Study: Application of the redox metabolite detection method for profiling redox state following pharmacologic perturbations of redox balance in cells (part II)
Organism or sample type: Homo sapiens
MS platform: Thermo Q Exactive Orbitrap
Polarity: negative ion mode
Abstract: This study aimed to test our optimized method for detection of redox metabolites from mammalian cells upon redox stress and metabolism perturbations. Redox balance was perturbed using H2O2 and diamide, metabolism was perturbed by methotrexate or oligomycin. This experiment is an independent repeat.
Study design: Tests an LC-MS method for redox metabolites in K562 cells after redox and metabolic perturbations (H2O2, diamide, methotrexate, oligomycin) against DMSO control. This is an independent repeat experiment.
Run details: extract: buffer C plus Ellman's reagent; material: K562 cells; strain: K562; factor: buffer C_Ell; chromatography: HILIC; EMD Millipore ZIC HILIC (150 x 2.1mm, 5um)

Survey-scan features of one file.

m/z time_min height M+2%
254.872 19.80 3.0e5 -
260.906 19.80 2.9e5 -
177.932 19.80 1.3e5 -
516.682 19.80 1.2e5 -
712.601 19.80 1.1e5 -
752.558 19.80 1.1e5 -
772.541 19.80 1.0e5 -
98.949 19.80 8.4e4 -
314.851 19.80 7.8e4 -
928.424 19.80 7.5e4 -
654.597 19.80 7.1e4 -
790.513 19.80 6.7e4 -
650.600 19.84 2.9e5 -
750.559 19.84 1.8e5 -
116.956 19.84 1.6e5 -
788.514 19.84 1.1e5 -
888.472 19.84 1.0e5 -
890.470 19.84 9.5e4 -
714.601 19.84 8.2e4 -
337.821 19.84 7.9e4 -
134.970 19.84 7.5e4 -
872.497 19.84 7.3e4 -
892.469 19.84 7.2e4 -
240.864 19.84 6.7e4 -
141.974 19.84 6.5e4 -
440.771 19.84 6.1e4 -
156.920 19.84 5.5e4 -
652.599 19.86 1.9e5 -
73.030 19.88 8.0e5 -
143.108 19.88 7.3e5 -
115.076 19.88 4.6e5 -
172.917 19.88 1.2e5 -
236.851 19.88 8.3e4 -
513.689 19.88 6.4e4 -
912.449 19.91 7.8e4 -
736.582 19.91 6.1e4 -
926.426 19.95 6.8e4 -
94.993 19.99 3.0e5 -
75.009 19.99 1.2e5 -
151.040 19.99 8.5e4 -
874.496 19.99 6.3e4 -
690.596 19.99 5.6e4 -
121.030 20.02 2.9e5 -
116.965 20.02 7.5e4 -
224.166 20.06 6.9e4 -
128.035 20.13 4.2e5 -
100.986 20.13 4.0e5 -
221.155 20.13 8.8e4 -
400.791 20.13 6.1e4 -
480.738 20.15 1.6e5 -
536.705 20.17 8.2e4 -
602.677 20.20 5.5e4 -
342.826 20.24 3.0e5 -
398.793 20.24 2.0e5 -
464.764 20.24 1.3e5 -
520.731 20.24 6.8e4 -
298.877 20.24 6.8e4 -
344.824 20.24 6.5e4 -
94.981 20.31 7.4e5 -
260.880 20.31 3.7e5 -
448.790 20.31 7.7e4 -
382.819 20.33 1.3e5 -
100.986 20.35 4.4e5 -
366.845 20.35 9.3e4 -
73.030 20.39 6.3e5 -
326.852 20.39 1.8e5 -
121.030 20.46 3.3e5 -
89.024 20.50 3.3e5 -
282.903 20.50 7.5e4 -
216.931 20.53 5.7e4 -
432.816 20.57 5.7e4 -
115.077 20.61 3.5e5 -
94.981 20.72 7.4e5 -
128.035 20.72 4.6e5 -
94.993 20.75 5.4e5 -
121.030 20.75 3.9e5 -
